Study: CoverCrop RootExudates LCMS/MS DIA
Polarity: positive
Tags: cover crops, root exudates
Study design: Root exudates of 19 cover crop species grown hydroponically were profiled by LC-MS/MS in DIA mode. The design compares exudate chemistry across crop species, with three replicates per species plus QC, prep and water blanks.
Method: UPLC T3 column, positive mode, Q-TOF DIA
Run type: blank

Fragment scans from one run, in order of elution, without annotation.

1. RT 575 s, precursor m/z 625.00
621.4180:100 311.2946:39 622.4216:31 430.3892:13 577.3923:11 319.2245:9 312.2980:7 84.9596:7 623.4238:6 616.4624:6 133.0861:6 321.2390:5 279.0938:4 201.0467:4 599.4373:3 405.2626:3 177.1121:3 431.3926:3

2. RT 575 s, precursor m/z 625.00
621.4174:100 311.2942:49 622.4211:31 430.3885:15 319.2233:10 312.2973:8 84.9601:8 133.0856:7 616.4630:6 623.4239:6 279.0940:6 577.3917:6 201.0459:5 321.2402:5 431.3926:4 89.0600:3 599.4365:3 177.1124:3

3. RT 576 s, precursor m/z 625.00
621.4180:100 311.2942:52 622.4219:30 430.3897:17 319.2244:14 133.0863:10 312.2980:10 421.2333:9 279.0941:7 84.9598:7 201.0467:7 623.4249:6 616.4630:5 321.2397:5 89.0596:4 177.1121:4 431.3919:4 98.9617:4

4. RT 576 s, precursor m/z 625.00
621.4178:100 311.2945:56 622.4211:30 421.2322:27 319.2239:20 430.3888:19 133.0863:14 84.9596:12 279.0945:10 312.2984:10 201.0464:9 616.4634:7 177.1124:6 321.2396:6 89.0599:6 321.1436:6 100.0759:5 98.9617:5

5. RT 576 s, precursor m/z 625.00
621.4182:100 421.2325:72 311.2948:60 319.2245:32 622.4216:27 133.0864:23 430.3884:19 279.0942:18 84.9600:17 201.0465:15 321.1433:15 422.2374:13 177.1129:11 312.2990:10 476.2960:9 89.0600:9 394.3295:9 321.2399:9

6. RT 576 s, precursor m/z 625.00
421.2326:100 621.4182:53 311.2938:32 319.2239:25 133.0860:22 321.1440:20 279.0928:19 201.0464:18 394.3295:18 422.2367:18 622.4233:14 84.9594:14 146.9822:12 177.1122:10 89.0601:10 430.3898:10 476.2935:8 498.3092:8

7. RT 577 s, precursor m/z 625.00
421.2323:100 321.1433:24 394.3289:21 621.4183:19 422.2360:19 319.2248:19 133.0862:17 311.2946:14 279.0934:13 84.9603:13 201.0463:12 146.9815:10 89.0597:8 177.1119:7 100.0759:7 476.2938:7 498.3082:6 98.9618:6

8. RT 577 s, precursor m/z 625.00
421.2323:100 394.3291:26 321.1440:23 422.2356:17 319.2242:15 133.0860:14 146.9819:12 84.9599:12 201.0467:11 279.0930:11 621.4169:7 177.1118:7 498.3081:7 89.0597:7 311.2946:6 100.0760:6 98.9623:5 476.2942:5

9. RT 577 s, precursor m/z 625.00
421.2329:100 394.3291:28 321.1439:22 422.2363:17 133.0861:14 319.2248:14 84.9598:12 279.0935:11 201.0470:10 146.9819:10 177.1126:7 498.3091:7 89.0607:6 98.9622:6 520.3224:6 395.3331:5 100.0762:5 221.0551:4

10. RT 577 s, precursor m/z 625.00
421.2327:100 394.3293:34 321.1442:21 422.2368:18 133.0864:16 319.2240:14 201.0464:12 84.9598:12 279.0943:11 146.9822:11 177.1121:8 520.3228:8 89.0602:8 498.3081:7 395.3344:7 100.0761:6 388.2447:6 98.9615:6

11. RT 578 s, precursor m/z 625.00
421.2329:100 394.3291:38 321.1440:20 133.0864:20 422.2368:18 201.0470:16 279.0931:16 84.9600:15 319.2243:15 388.2423:11 520.3222:10 177.1127:10 146.9824:10 89.0601:9 498.3086:8 98.9612:8 613.3411:7 520.8233:7

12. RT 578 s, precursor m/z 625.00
421.2332:100 394.3295:42 133.0862:28 201.0473:24 319.2263:24 84.9596:23 279.0932:20 388.2423:20 321.1437:20 520.3220:18 422.2354:16 177.1115:15 613.3414:15 542.3348:15 410.2563:14 301.1423:14 89.0603:14 498.3098:11

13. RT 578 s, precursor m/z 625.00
421.2327:100 133.0863:53 301.1420:51 410.2569:49 388.2434:46 394.3296:44 84.9600:43 279.0942:42 201.0471:38 319.2242:32 542.3350:32 520.3221:31 613.3415:30 177.1132:26 89.0604:25 321.1430:21 100.0759:20 98.9621:19

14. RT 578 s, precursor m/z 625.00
410.2562:100 301.1421:99 133.0863:82 279.0941:70 421.2331:66 388.2432:66 201.0473:60 84.9602:57 542.3343:48 410.7579:48 319.2251:44 613.3422:44 177.1131:39 89.0596:38 520.3218:38 564.3483:37 394.3298:35 432.2689:31

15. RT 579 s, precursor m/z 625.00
410.2561:100 301.1407:87 133.0859:49 432.2695:45 410.7566:44 388.2428:40 279.0945:40 84.9603:38 201.0469:36 542.3350:36 564.3474:32 319.2243:28 360.3636:27 421.2336:27 177.1122:27 613.3394:26 89.0602:25 311.2949:23

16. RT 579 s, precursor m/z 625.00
410.2556:100 301.1413:79 432.2696:65 133.0862:45 410.7571:42 360.3623:36 279.0942:33 84.9602:32 201.0470:29 319.2252:26 564.3469:25 432.7695:25 388.2422:24 542.3358:23 89.0602:22 311.2951:21 613.3406:18 177.1122:18

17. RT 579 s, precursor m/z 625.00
410.2559:100 432.2686:90 301.1416:75 410.7575:42 133.0860:40 432.7712:40 360.3618:30 201.0464:28 279.0941:27 84.9600:25 525.2897:23 564.3465:22 454.2824:21 89.0603:21 319.2246:18 177.1120:18 311.2949:18 569.3145:17

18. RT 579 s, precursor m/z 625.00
432.2681:100 410.2553:85 301.1406:49 432.7690:46 454.2815:35 410.7570:35 133.0857:30 279.0934:23 360.3614:22 84.9598:21 525.2884:21 201.0464:19 89.0600:17 454.7829:16 564.3477:16 569.3138:15 177.1127:14 586.3600:14

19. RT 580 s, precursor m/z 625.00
432.2687:100 410.2557:52 432.7705:46 454.2815:45 301.1413:30 133.0856:22 454.7833:21 410.7570:19 569.3150:17 525.2896:16 279.0934:15 84.9599:14 201.0462:13 360.3636:13 89.0598:12 433.2702:11 177.1123:11 586.3602:11

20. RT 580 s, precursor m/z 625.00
432.2686:100 454.2813:64 432.7699:41 410.2564:34 454.7829:29 301.1417:23 133.0859:20 569.3144:18 476.2950:17 279.0941:17 525.2874:15 201.0467:14 84.9599:13 410.7562:13 433.2720:12 613.3391:11 89.0599:11 177.1119:10

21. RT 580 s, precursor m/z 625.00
432.2693:100 454.2820:96 454.7838:44 432.7695:42 476.2952:32 133.0865:22 410.2557:21 569.3135:18 301.1413:18 476.7960:16 525.2885:15 279.0938:15 201.0467:14 613.3405:13 84.9600:13 455.2856:12 89.0598:12 433.2721:11

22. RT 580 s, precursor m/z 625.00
454.2816:100 432.2686:69 454.7832:45 476.2942:44 432.7705:29 476.7968:21 133.0860:18 569.3148:17 525.2881:14 301.1411:13 613.3402:13 455.2849:12 89.0599:11 201.0465:10 279.0937:10 498.3083:9 84.9598:9 177.1124:8

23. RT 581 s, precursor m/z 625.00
454.2817:100 476.2944:67 454.7838:48 432.2686:45 476.7968:32 432.7699:20 498.3083:19 569.3146:15 301.1417:15 133.0857:15 613.3401:15 455.2848:13 525.2877:11 89.0600:10 279.0935:10 477.2985:9 84.9602:9 498.8099:8

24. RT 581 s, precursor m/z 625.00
454.2815:100 476.2944:86 454.7835:46 476.7968:43 498.3072:33 432.2691:30 498.8093:17 133.0860:16 613.3401:15 301.1409:15 569.3137:15 432.7696:13 455.2850:12 477.2987:12 525.2876:10 89.0598:10 201.0467:9 279.0930:9

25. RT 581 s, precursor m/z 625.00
476.2945:100 454.2815:76 476.7962:52 498.3074:51 454.7831:36 498.8093:26 432.2691:16 613.3408:16 133.0858:15 569.3146:14 477.2981:14 301.1411:13 520.3201:13 455.2854:10 89.0600:9 525.2877:8 201.0464:8 520.8234:7

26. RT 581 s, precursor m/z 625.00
476.2945:100 498.3081:68 454.2819:51 476.7971:45 498.8098:34 454.7834:23 520.3211:22 133.0864:15 613.3409:14 477.2986:13 520.8227:12 569.3140:11 301.1412:10 499.3112:10 89.0600:8 432.2687:7 455.2861:7 201.0467:7

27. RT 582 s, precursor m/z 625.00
476.2943:100 498.3073:95 476.7967:49 498.8095:49 520.3208:40 454.2811:37 520.8227:20 454.7835:17 613.3398:15 133.0855:14 499.3105:14 477.2983:13 569.3145:11 301.1409:10 542.3333:10 89.0597:9 312.3624:8 177.1122:7

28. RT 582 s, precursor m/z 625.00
498.3076:100 476.2944:75 520.3206:54 498.8094:49 476.7966:36 520.8221:29 454.2814:18 542.3340:16 499.3114:14 133.0857:13 613.3395:12 312.3629:11 477.2990:9 569.3145:9 542.8352:9 521.3235:8 454.7830:8 89.0598:8

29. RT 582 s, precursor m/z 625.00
498.3077:100 520.3208:77 476.2946:54 498.8096:50 520.8228:41 542.3340:30 476.7963:26 542.8354:16 499.3109:14 133.0860:13 521.3240:13 312.3628:12 613.3401:11 454.2819:11 89.0600:8 477.2990:8 569.3142:8 177.1122:6

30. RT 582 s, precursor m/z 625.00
520.3210:100 498.3078:98 520.8231:53 542.3341:52 498.8093:46 476.2948:37 542.8356:27 476.7971:18 521.3241:16 564.3473:15 133.0861:14 499.3116:14 312.3628:11 613.3409:10 89.0600:9 564.8491:9 543.3367:8 177.1120:7

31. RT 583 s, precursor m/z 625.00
520.3208:100 498.3078:71 542.3337:64 520.8226:53 498.8098:35 542.8359:35 564.3463:24 476.2944:19 521.3242:16 133.0861:13 564.8492:13 543.3367:12 499.3108:10 476.7964:9 312.3625:9 613.3403:8 89.0597:8 177.1120:7

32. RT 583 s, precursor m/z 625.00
520.3204:100 542.3338:88 520.8227:54 498.3082:54 542.8359:48 564.3469:42 498.8098:26 564.8487:24 521.3239:16 543.3369:15 133.0863:14 586.3600:13 476.2938:10 281.0506:10 565.3506:9 89.0597:9 312.3627:8 586.8610:7

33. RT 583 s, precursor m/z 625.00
542.3336:100 520.3208:85 564.3463:61 542.8354:56 520.8228:46 564.8484:35 498.3078:32 586.3598:22 543.3368:18 498.8096:16 133.0858:15 586.8620:14 521.3238:13 281.0511:13 565.3490:11 89.0600:9 383.2036:8 177.1122:7

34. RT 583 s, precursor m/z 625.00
542.3337:100 564.3466:81 520.3208:64 542.8354:56 564.8486:47 586.3595:37 520.8224:33 586.8616:22 498.3082:18 543.3366:18 281.0513:16 565.3497:15 133.0858:14 608.3732:13 383.2041:11 521.3239:10 498.8107:9 89.0597:8

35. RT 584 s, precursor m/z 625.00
564.3469:100 542.3340:98 586.3600:58 564.8488:57 542.8352:52 520.3212:46 586.8621:35 520.8230:24 608.3737:23 565.3497:19 281.0511:17 543.3373:16 133.0860:15 383.2041:14 608.8737:13 587.3641:12 498.3076:10 89.0595:8

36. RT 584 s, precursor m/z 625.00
564.3463:100 542.3334:77 586.3594:76 564.8477:56 586.8615:44 542.8357:42 608.3721:36 520.3202:28 608.8748:21 565.3494:18 281.0509:16 587.3626:15 383.2037:14 133.0860:14 520.8215:13 543.3364:12 89.0596:8 609.3752:8

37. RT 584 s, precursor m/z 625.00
564.3471:100 586.3602:97 608.3734:57 542.3341:57 586.8618:57 564.8488:57 608.8749:35 542.8358:31 587.3629:20 565.3503:19 520.3210:15 133.0861:15 281.0516:15 383.2041:15 609.3765:12 543.3369:9 89.0598:8 177.1125:8

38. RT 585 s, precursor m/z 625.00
586.3599:100 564.3466:80 608.3724:71 586.8620:61 564.8484:47 608.8750:45 542.3339:35 587.3632:21 542.8357:18 609.3762:17 565.3493:15 133.0857:14 383.2039:12 281.0514:10 89.0601:8 520.3207:8 177.1122:7 594.3440:6

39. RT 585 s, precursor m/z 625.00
586.3592:100 608.3725:91 564.3466:62 586.8611:57 608.8746:57 564.8486:34 587.3630:20 542.3332:20 609.3757:19 133.0859:15 565.3493:10 542.8358:10 383.2030:10 177.1119:8 89.0598:7 281.0503:7 594.3462:6 616.3575:6

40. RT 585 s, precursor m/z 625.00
608.3728:100 586.3598:85 608.8748:62 586.8616:50 564.3470:41 564.8488:24 609.3756:21 587.3636:18 133.0861:15 542.3339:11 89.0597:8 177.1125:8 565.3507:7 383.2042:7 616.3584:7 609.8773:6 201.0459:6 279.0941:6

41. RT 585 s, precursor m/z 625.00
608.3733:100 586.3599:68 608.8752:61 586.8613:39 564.3467:25 609.3760:22 133.0860:16 587.3636:13 564.8478:12 177.1122:8 89.0601:8 279.0931:7 616.3583:6 542.3333:6 609.8778:6 144.0769:6 201.0463:5 188.1023:5

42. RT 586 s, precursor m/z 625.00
608.3735:100 608.8756:60 586.3599:51 586.8616:31 609.3771:19 133.0862:18 564.3470:16 89.0600:11 587.3643:10 177.1126:9 564.8491:9 279.0944:8 201.0468:8 84.9601:7 616.3606:7 166.0906:6 319.2244:6 609.8793:6

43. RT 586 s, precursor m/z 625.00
608.3734:100 608.8741:61 586.3602:43 586.8617:24 133.0859:22 609.3754:21 279.0936:11 89.0600:11 201.0470:11 177.1118:10 564.3463:10 84.9599:10 587.3611:8 144.0764:7 319.2245:7 188.1026:7 166.0896:7 564.8490:7

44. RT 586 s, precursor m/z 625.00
608.3737:100 608.8751:58 586.3605:34 133.0861:32 586.8611:19 609.3762:18 279.0937:18 201.0468:18 177.1125:16 89.0598:15 84.9597:15 319.2254:12 166.0906:11 144.0775:11 100.0758:11 471.9460:11 457.2713:11 98.9617:9

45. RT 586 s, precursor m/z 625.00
608.3730:100 608.8758:61 133.0859:51 279.0932:37 586.3608:34 84.9601:33 201.0464:31 89.0601:25 177.1121:25 319.2244:24 457.2726:24 471.9465:22 100.0763:21 609.3766:20 188.1033:19 98.9621:18 472.2807:17 144.0766:17

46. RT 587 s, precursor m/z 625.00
608.3715:100 133.0859:90 279.0939:70 201.0462:67 84.9598:66 608.8751:60 319.2243:53 471.9450:49 98.9618:43 177.1116:42 100.0762:40 89.0599:40 501.2980:38 457.2715:36 472.2802:34 586.3588:32 486.9532:30 144.0766:29

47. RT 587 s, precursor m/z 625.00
279.0937:100 133.0860:83 84.9599:82 201.0460:78 608.3734:71 319.2235:63 100.0763:55 471.9456:55 501.2969:55 177.1132:47 486.9565:45 608.8768:43 98.9616:41 472.2792:40 89.0598:40 301.0769:35 144.0770:34 457.2695:34

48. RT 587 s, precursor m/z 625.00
279.0928:100 201.0464:91 84.9598:81 319.2252:75 133.0861:58 501.2965:52 100.0760:47 98.9618:45 471.9482:44 486.9555:43 515.9700:38 516.3046:38 177.1128:36 301.0752:33 321.2408:32 89.0604:30 608.3743:29 530.6484:28

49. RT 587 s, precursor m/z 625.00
201.0470:100 279.0946:93 84.9602:81 319.2244:72 501.2964:61 515.9731:53 98.9626:48 133.0862:43 100.0765:42 321.2404:40 516.3063:38 486.9552:36 471.9461:32 301.0760:32 124.0860:32 530.6461:29 89.0599:28 177.1127:27

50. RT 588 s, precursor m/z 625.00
84.9603:100 201.0467:95 279.0932:94 319.2240:71 515.9743:57 100.0758:54 98.9618:53 133.0859:50 501.2962:50 530.6484:46 321.2391:43 516.3069:42 530.9819:37 486.9560:33 124.0870:32 301.0752:28 545.3201:25 177.1125:24

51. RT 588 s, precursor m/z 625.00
279.0932:100 84.9601:88 201.0460:86 319.2243:68 515.9711:52 530.6506:49 98.9624:49 100.0758:47 321.2401:45 545.3243:40 516.3057:40 501.2967:36 301.0759:35 530.9802:34 545.6584:30 124.0871:29 133.0890:28 560.3273:21

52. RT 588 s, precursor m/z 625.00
201.0462:100 279.0931:94 84.9598:93 319.2249:86 321.2404:53 98.9613:49 530.6459:48 545.6567:47 100.0756:47 530.9810:46 515.9713:44 545.3201:40 124.0868:37 301.0754:34 516.3076:31 411.0935:31 559.9984:26 560.3287:25

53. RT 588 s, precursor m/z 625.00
279.0937:100 84.9605:88 201.0465:87 319.2239:67 411.0941:61 321.2404:53 98.9617:51 100.0760:47 530.6499:42 545.3232:35 301.0753:29 530.9814:28 515.9725:28 545.6578:28 124.0872:27 559.9983:22 501.2920:22 560.3282:21

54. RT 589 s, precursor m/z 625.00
411.0930:100 279.0941:82 319.2247:79 201.0461:74 84.9598:72 100.0764:47 321.2398:43 98.9614:41 124.0863:34 412.0924:31 301.0764:26 545.3220:25 559.9971:25 530.6475:20 530.9845:19 545.6606:18 560.3303:18 515.9717:17

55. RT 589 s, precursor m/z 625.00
411.0929:100 201.0466:73 279.0929:64 84.9600:56 319.2253:54 100.0760:37 412.0957:37 98.9619:34 321.2402:34 301.0756:21 413.0938:21 124.0879:18 281.0520:15 229.1441:13 100.9582:13 559.9980:12 124.9661:12 280.0988:12

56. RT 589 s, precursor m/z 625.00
411.0939:100 279.0936:46 201.0468:40 84.9601:36 412.0948:33 319.2238:29 413.0931:24 321.2392:21 100.0755:21 98.9621:20 281.0524:15 124.0872:15 301.0762:14 207.0334:12 501.2644:6 371.1624:6 589.3461:6 560.3347:6

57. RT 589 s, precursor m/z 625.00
411.0930:100 412.0946:33 201.0469:32 279.0930:32 84.9599:26 319.2250:24 413.0912:21 321.2404:18 100.0756:16 281.0519:16 98.9617:15 207.0321:11 301.0745:11 124.0873:10 229.1430:7 267.0024:6 371.1653:6 280.0976:5

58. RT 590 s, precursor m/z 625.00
411.0939:100 412.0943:34 279.0938:30 201.0466:28 84.9598:26 319.2245:22 281.0533:19 413.0935:19 100.0762:15 321.2395:15 207.0326:12 98.9610:12 124.0877:9 301.0762:9 267.0004:6 100.9579:5 265.0208:5 133.0133:4

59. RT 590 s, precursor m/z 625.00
411.0936:100 412.0936:32 279.0933:22 201.0462:22 413.0912:21 84.9595:18 319.2252:18 281.0512:17 100.0764:14 98.9618:13 207.0323:12 321.2401:12 301.0765:7 124.0867:7 266.9989:5 280.0985:5 371.1642:4 100.9566:4

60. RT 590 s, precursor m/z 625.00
411.0933:100 412.0941:33 279.0938:26 201.0462:25 413.0914:19 281.0522:18 319.2247:18 84.9601:17 207.0324:13 100.0760:12 98.9615:11 321.2402:10 301.0760:9 124.0872:7 267.0020:6 545.2898:5 280.0960:4 191.0025:4
